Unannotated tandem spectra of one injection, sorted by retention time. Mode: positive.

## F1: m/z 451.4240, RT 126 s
* [83.089, 38]
* [100.114, 293]
* [137.139, 20]
* [184.063, 27]
* [295.185, 31]
* [317.281, 43]
* [335.296, 147]
* [352.320, 885]
* [368.189, 19]
* [391.276, 48]
* [451.426, 999]

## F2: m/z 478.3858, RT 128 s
* [88.114, 217]
* [100.111, 268]
* [295.188, 179]
* [296.204, 114]
* [297.188, 109]
* [297.205, 163]
* [298.192, 166]
* [344.199, 228]
* [355.224, 125]
* [377.200, 764]
* [418.183, 213]
* [418.305, 155]
* [460.351, 135]
* [478.391, 999]

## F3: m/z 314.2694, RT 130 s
* [72.047, 33]
* [91.054, 36]
* [92.059, 20]
* [150.027, 23]
* [268.261, 999]
* [270.285, 34]
* [296.196, 175]
* [296.289, 57]
* [297.237, 25]
* [297.273, 34]
* [314.267, 520]

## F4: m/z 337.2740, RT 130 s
* [59.065, 144]
* [84.082, 114]
* [179.145, 95]
* [182.091, 193]
* [184.077, 97]
* [201.049, 101]
* [250.223, 226]
* [269.266, 999]
* [269.290, 219]
* [279.092, 442]
* [295.201, 582]
* [296.199, 796]
* [319.268, 127]
* [320.285, 128]

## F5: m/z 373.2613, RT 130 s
* [67.058, 77]
* [245.223, 68]
* [246.228, 268]
* [263.238, 106]
* [264.239, 513]
* [284.268, 147]
* [295.194, 999]
* [338.279, 591]
* [338.344, 80]
* [355.216, 123]
* [355.238, 82]
* [356.113, 109]
* [356.288, 431]
* [356.329, 212]

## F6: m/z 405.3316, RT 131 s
* [285.240, 51]
* [345.211, 874]
* [405.333, 999]

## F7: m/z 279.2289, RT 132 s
* [54.989, 33]
* [93.031, 30]
* [98.976, 999]
* [121.030, 58]
* [149.024, 859]
* [158.998, 539]
* [159.033, 720]
* [171.035, 36]
* [173.056, 72]
* [201.047, 623]
* [205.086, 120]
* [219.020, 46]
* [219.055, 166]
* [219.092, 182]

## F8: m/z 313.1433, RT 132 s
* [91.055, 275]
* [149.023, 268]
* [205.087, 104]
* [259.927, 37]
* [295.193, 999]
* [295.281, 25]

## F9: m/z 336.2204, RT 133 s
* [268.264, 696]
* [294.270, 21]
* [295.194, 999]
* [319.269, 29]

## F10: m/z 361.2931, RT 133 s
* [99.064, 10]
* [163.075, 19]
* [164.078, 23]
* [240.986, 10]
* [278.136, 11]
* [287.252, 25]
* [301.062, 13]
* [301.211, 313]
* [344.167, 10]
* [361.291, 999]

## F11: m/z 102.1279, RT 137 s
* [53.005, 10]
* [58.067, 13]
* [60.048, 440]
* [60.084, 286]
* [102.130, 999]

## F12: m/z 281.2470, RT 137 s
* [121.096, 158]
* [139.115, 97]
* [150.018, 301]
* [155.103, 102]
* [160.996, 234]
* [161.035, 182]
* [220.971, 122]
* [221.090, 122]
* [221.128, 122]
* [222.125, 92]
* [239.114, 127]
* [239.155, 301]
* [263.245, 150]
* [281.249, 999]

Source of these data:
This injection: run type: pooled QC
Project: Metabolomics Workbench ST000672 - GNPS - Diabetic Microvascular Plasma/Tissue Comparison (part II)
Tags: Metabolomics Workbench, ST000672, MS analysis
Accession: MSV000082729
